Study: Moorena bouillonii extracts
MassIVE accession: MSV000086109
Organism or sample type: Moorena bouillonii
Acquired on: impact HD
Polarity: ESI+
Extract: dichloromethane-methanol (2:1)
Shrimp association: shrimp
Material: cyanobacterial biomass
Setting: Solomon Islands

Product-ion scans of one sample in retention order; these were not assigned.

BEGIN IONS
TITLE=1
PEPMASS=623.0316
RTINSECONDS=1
623.0317 100
558.0159 29
540.0038 93
477.9849 33
475.9914 19
455.9835 18
415.9673 12
413.9714 12
393.9641 19
331.9439 10
END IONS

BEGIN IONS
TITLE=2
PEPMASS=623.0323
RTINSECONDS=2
623.0316 100
558.0157 27
540.0046 85
477.9854 34
475.9902 21
455.9821 17
415.9681 13
413.9714 12
393.9642 19
331.9449 11
END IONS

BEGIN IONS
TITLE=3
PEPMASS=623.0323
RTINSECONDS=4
623.0322 100
558.0155 27
541.0073 10
540.0042 89
477.9851 35
475.9908 17
455.9834 17
415.9663 12
413.9721 12
393.9646 21
END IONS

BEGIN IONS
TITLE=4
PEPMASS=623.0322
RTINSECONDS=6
623.0323 100
558.0154 28
540.0047 84
477.9867 34
475.9897 22
455.9835 18
415.9666 12
413.9708 13
393.9651 18
331.9448 11
END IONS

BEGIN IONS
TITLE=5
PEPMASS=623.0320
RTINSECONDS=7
623.0316 100
558.0150 32
540.0046 97
477.9859 38
475.9896 22
455.9832 17
415.9664 14
413.9715 15
393.9641 22
331.9442 13
END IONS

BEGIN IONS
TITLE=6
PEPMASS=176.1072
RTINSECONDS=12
176.1076 100
174.0914 18
142.0616 3
117.0814 3
117.0280 12
116.0800 52
102.0614 6
99.0143 6
88.9930 2
70.9796 4
END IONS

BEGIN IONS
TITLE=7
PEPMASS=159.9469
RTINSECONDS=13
158.0953 100
142.0624 14
133.0089 7
128.0449 8
114.9962 7
103.0096 6
102.0618 7
101.0306 29
98.0499 27
97.0467 11
END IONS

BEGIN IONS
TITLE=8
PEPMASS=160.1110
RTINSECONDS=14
160.1111 100
158.0951 80
142.0619 6
128.0448 5
102.0279 5
101.0304 49
98.0497 34
97.0458 18
86.0284 7
60.0454 6
END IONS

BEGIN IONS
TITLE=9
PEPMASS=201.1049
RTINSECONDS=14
201.1051 100
199.1339 4
157.1111 13
155.0954 14
139.0626 5
116.0437 5
114.0276 4
110.0560 6
109.0480 6
81.9964 4
END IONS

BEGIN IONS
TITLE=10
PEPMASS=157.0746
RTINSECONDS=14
157.0748 13
155.0590 14
137.0460 3
116.0433 5
114.0275 7
110.0552 20
109.0479 33
98.0495 5
97.0463 100
95.0302 7
END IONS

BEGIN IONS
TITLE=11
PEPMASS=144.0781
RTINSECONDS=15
144.0782 100
102.0623 5
101.0107 4
99.9952 4
97.0464 34
84.0497 11
84.0130 12
83.0288 5
81.9817 4
70.0314 8
END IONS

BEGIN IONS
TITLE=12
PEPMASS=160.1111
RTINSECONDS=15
160.1109 100
158.0950 88
142.0639 10
102.0270 7
101.0303 58
98.0497 31
97.0465 19
86.0291 8
84.0486 10
59.0139 7
END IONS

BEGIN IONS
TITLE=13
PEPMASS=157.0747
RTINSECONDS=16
157.0747 13
155.0590 12
137.0466 3
116.0435 5
114.0275 7
110.0552 18
109.0481 34
98.0496 6
97.0463 100
95.0303 7
END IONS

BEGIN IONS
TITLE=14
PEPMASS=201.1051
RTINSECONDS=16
201.1052 100
199.1333 7
157.1114 11
155.0950 7
139.0629 4
116.0432 4
114.0276 4
110.0552 6
109.0479 6
81.9967 3
END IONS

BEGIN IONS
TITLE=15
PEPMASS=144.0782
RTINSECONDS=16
144.0780 73
118.0084 9
113.0019 13
101.0103 27
99.9950 15
97.0464 20
92.0042 12
84.0492 8
84.0127 100
81.9818 14
END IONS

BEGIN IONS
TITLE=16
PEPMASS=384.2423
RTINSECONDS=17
366.2308 15
295.1902 11
279.1652 11
278.1622 61
184.1140 23
184.0771 100
166.0649 27
140.0463 16
130.0608 84
112.0480 40
END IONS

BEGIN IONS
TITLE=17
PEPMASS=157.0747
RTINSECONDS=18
157.0743 14
155.0585 22
116.0417 5
114.0271 9
110.0559 20
109.0487 38
99.0019 5
98.0480 6
97.0462 100
95.0297 10
END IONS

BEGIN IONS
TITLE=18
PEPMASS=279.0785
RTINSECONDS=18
279.0785 12
213.0960 22
204.0256 57
186.0135 29
155.9885 40
125.0632 6
124.0607 100
122.0451 10
108.0162 70
92.0187 33
END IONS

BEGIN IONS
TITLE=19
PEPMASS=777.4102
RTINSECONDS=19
777.4089 10
600.3270 5
460.2118 6
459.2082 21
319.1916 6
291.1949 4
282.1214 6
179.1059 13
178.1025 100
150.0681 3
END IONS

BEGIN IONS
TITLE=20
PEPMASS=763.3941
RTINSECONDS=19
763.3925 11
586.3109 6
460.2108 8
459.2085 28
305.1749 6
282.1216 10
277.1780 8
179.1056 12
178.1026 100
164.0854 21
END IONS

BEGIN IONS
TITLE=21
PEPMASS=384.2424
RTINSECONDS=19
278.1630 43
241.0789 19
184.1130 16
184.0774 86
178.1033 23
164.0879 18
140.0463 24
137.0209 26
130.0612 100
112.0480 54
END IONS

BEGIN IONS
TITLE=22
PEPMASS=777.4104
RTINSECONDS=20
777.4092 10
550.2892 10
459.2079 16
341.1767 9
315.1600 6
282.1211 5
210.0948 5
179.1056 12
178.1025 100
164.0853 16
END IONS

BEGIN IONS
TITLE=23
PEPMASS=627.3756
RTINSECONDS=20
610.3473 13
497.2612 17
405.2413 6
404.2475 13
384.1734 7
274.1314 8
196.1145 9
179.1057 13
178.1024 100
161.0378 20
END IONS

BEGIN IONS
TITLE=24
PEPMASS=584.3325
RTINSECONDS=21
407.2480 6
389.2359 20
362.2440 8
361.2402 27
290.1627 5
196.0785 5
194.0989 12
150.0676 5
149.0923 12
148.0888 100
END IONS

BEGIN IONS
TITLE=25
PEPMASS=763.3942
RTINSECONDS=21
763.3886 21
745.3793 18
536.2726 39
473.2256 29
459.2085 30
341.1784 15
210.0971 16
178.1022 100
164.0858 62
150.0693 24
END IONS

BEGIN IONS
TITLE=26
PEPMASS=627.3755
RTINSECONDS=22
610.3478 9
497.2614 13
405.2394 5
404.2480 11
384.1735 6
274.1310 8
196.1145 8
179.1059 13
178.1025 100
161.0377 20
END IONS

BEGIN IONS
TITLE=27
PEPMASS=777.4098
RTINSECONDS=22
777.4092 12
550.2888 13
474.2281 7
473.2239 25
341.1771 11
315.1602 8
210.0951 8
179.1056 12
178.1025 100
164.0853 22
END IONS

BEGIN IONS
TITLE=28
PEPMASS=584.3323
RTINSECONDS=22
584.3340 9
375.2203 35
348.2280 13
347.2244 50
276.1471 31
210.0952 40
150.0680 19
149.0922 13
148.0890 100
134.0715 87
END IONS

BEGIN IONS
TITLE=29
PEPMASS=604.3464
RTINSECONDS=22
604.3451 100
572.8452 22
498.2870 16
497.7855 27
440.2179 17
349.1652 71
227.0874 40
203.0350 21
199.0910 23
70.0313 17
END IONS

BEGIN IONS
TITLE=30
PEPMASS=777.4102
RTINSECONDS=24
777.4088 9
474.2276 9
473.2242 30
455.2131 4
340.1451 4
305.1746 4
277.1791 5
179.1058 13
178.1025 100
164.0854 4
END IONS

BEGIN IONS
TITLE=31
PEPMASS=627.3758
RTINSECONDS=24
624.0314 21
610.3480 6
497.2597 12
404.2473 9
349.1646 20
274.1323 6
196.0235 10
179.1063 14
178.1024 100
161.0381 17
END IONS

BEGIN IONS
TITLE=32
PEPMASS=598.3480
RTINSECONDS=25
598.3483 8
390.2408 5
389.2367 20
362.2439 7
361.2405 28
210.0949 12
194.0990 10
150.0682 6
149.0923 12
148.0888 100
END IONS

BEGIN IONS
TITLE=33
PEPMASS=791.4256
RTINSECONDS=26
791.4252 9
474.2283 8
473.2245 27
455.2130 3
340.1451 3
319.1918 4
291.1953 3
179.1058 13
178.1026 100
88.0446 3
END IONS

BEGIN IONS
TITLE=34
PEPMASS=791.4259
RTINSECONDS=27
791.4255 8
474.2271 7
473.2241 24
455.2135 3
340.1450 3
319.1920 4
291.1950 3
179.1060 13
178.1026 100
88.0447 3
END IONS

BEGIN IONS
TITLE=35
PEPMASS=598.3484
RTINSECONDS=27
598.3480 7
390.2396 5
389.2361 19
362.2441 7
361.2403 26
210.0948 11
194.0988 10
150.0682 5
149.0923 11
148.0888 100
END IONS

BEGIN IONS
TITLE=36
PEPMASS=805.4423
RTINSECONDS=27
597.3350 21
596.3317 54
420.2519 25
419.2485 100
391.2526 58
387.1849 24
374.2079 21
373.2047 87
178.1025 80
150.0683 28
END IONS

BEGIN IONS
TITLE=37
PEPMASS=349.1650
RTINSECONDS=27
349.1643 100
347.1775 8
317.1653 7
259.1105 7
249.1048 7
161.0327 7
150.0294 12
142.0554 7
133.0770 15
101.0301 6
END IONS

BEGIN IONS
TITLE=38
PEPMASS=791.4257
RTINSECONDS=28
791.4261 7
474.2280 6
473.2249 20
455.2114 3
340.1461 3
319.1907 4
291.1951 3
179.1057 12
178.1025 100
88.0446 3
END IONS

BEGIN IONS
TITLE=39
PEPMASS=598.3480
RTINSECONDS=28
598.3478 8
390.2397 5
389.2362 18
361.2400 25
290.1636 5
210.0953 11
194.0991 10
150.0681 6
149.0917 13
148.0890 100
END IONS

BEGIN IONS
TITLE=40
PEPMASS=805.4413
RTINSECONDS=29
596.3300 45
420.2512 22
419.2484 88
391.2532 59
387.1855 19
374.2074 17
373.2053 75
210.0947 18
178.1021 100
150.0684 23
END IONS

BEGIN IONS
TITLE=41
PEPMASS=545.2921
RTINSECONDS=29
545.2917 25
527.2793 13
472.2207 20
471.2158 100
387.1545 10
373.1382 8
332.0940 8
331.0906 53
201.0195 13
185.0221 10
END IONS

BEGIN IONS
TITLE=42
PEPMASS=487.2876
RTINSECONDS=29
325.2269 30
257.1610 28
251.1860 34
214.0357 76
196.0240 92
178.0118 25
150.0132 13
127.0138 13
114.1000 100
95.0552 16
END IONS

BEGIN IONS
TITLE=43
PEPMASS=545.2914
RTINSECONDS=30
545.2913 18
527.2801 9
472.2200 23
471.2162 100
401.1707 7
387.1541 8
373.1398 9
331.0901 45
201.0189 9
185.0220 10
END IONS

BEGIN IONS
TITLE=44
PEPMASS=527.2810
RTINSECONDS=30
527.2808 100
525.2822 1
366.2245 1
365.2224 3
343.1715 1
309.1747 1
291.1810 1
272.1118 1
259.0627 1
121.0755 1
END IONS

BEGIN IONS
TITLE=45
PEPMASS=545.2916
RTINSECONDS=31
545.2919 20
527.2802 10
472.2206 27
471.2166 100
443.1852 6
401.1747 7
387.1576 10
331.0908 33
201.0190 9
185.0229 11
END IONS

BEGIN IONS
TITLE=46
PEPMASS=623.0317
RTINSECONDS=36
623.0318 100
558.0146 28
540.0040 93
477.9864 35
475.9901 23
455.9817 18
415.9664 13
413.9706 14
393.9637 23
331.9443 11
END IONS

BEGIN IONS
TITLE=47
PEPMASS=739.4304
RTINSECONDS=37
739.4295 34
517.3076 9
516.3044 33
488.3061 17
389.2357 19
224.1125 19
194.0992 16
179.1056 11
178.1024 100
166.1024 8
END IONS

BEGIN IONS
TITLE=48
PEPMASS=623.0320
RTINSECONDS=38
623.0317 100
558.0148 32
540.0040 99
477.9847 36
475.9903 24
455.9832 21
415.9662 14
413.9709 14
393.9641 23
331.9444 12
END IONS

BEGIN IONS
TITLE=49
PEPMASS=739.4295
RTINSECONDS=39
739.4274 30
517.3090 11
516.3051 29
489.3122 7
488.3081 17
389.2376 17
224.1125 18
194.0986 17
179.1061 11
178.1026 100
END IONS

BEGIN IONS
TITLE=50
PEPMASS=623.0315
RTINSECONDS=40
623.0317 100
558.0149 33
540.0042 90
477.9852 36
475.9900 20
455.9823 19
415.9661 13
413.9713 14
393.9643 20
331.9439 11
END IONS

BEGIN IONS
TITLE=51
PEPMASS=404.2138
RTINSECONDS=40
219.1572 63
201.1441 38
191.1601 41
163.1270 38
161.1109 38
135.0924 35
128.0807 31
121.0747 100
109.0730 69
107.0576 65
END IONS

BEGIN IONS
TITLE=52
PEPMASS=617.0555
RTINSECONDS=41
583.0768 30
582.0829 21
581.0778 84
558.0157 33
540.0049 100
477.9846 32
475.9902 20
455.9821 20
452.0856 16
393.9639 21
END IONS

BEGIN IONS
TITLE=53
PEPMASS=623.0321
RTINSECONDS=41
623.0322 100
558.0150 27
540.0041 88
477.9866 33
475.9905 18
455.9826 14
415.9659 10
413.9712 11
393.9643 20
331.9448 10
END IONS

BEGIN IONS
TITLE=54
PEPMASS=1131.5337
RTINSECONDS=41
763.3244 7
735.3257 5
717.3936 4
371.2110 3
370.2093 19
369.2057 100
349.1784 10
322.1853 3
321.1825 16
272.1479 8
END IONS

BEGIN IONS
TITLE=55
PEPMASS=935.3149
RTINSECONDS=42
935.3130 37
902.3389 6
901.3369 19
900.3378 16
899.3398 35
555.0953 3
327.2173 3
214.0358 2
101.0860 8
100.0829 100
END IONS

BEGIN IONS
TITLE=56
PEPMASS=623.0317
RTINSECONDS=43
623.0317 100
558.0155 27
540.0042 88
477.9851 34
475.9906 19
455.9836 15
415.9662 10
413.9701 12
393.9645 17
331.9441 10
END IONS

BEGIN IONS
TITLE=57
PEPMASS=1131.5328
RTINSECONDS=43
763.3239 6
735.3257 5
717.3923 4
371.2114 4
370.2084 20
369.2053 100
349.1797 11
322.1856 3
321.1829 15
272.1478 7
END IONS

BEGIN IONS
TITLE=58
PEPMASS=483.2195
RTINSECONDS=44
483.2180 92
346.2271 26
326.1587 8
324.1597 27
310.1628 37
309.1683 25
308.1646 100
199.0394 61
198.0194 74
101.0308 8
END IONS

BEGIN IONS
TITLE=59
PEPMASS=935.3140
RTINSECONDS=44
935.3141 56
902.3348 8
901.3370 18
900.3389 16
899.3382 39
857.3321 5
591.0820 4
442.2175 4
101.0866 10
100.0830 100
END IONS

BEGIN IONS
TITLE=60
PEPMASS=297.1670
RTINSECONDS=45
198.1122 13
197.1070 87
183.0958 9
175.1242 5
150.0023 15
148.9994 100
147.0934 8
136.0446 6
105.0397 5
91.0228 6
END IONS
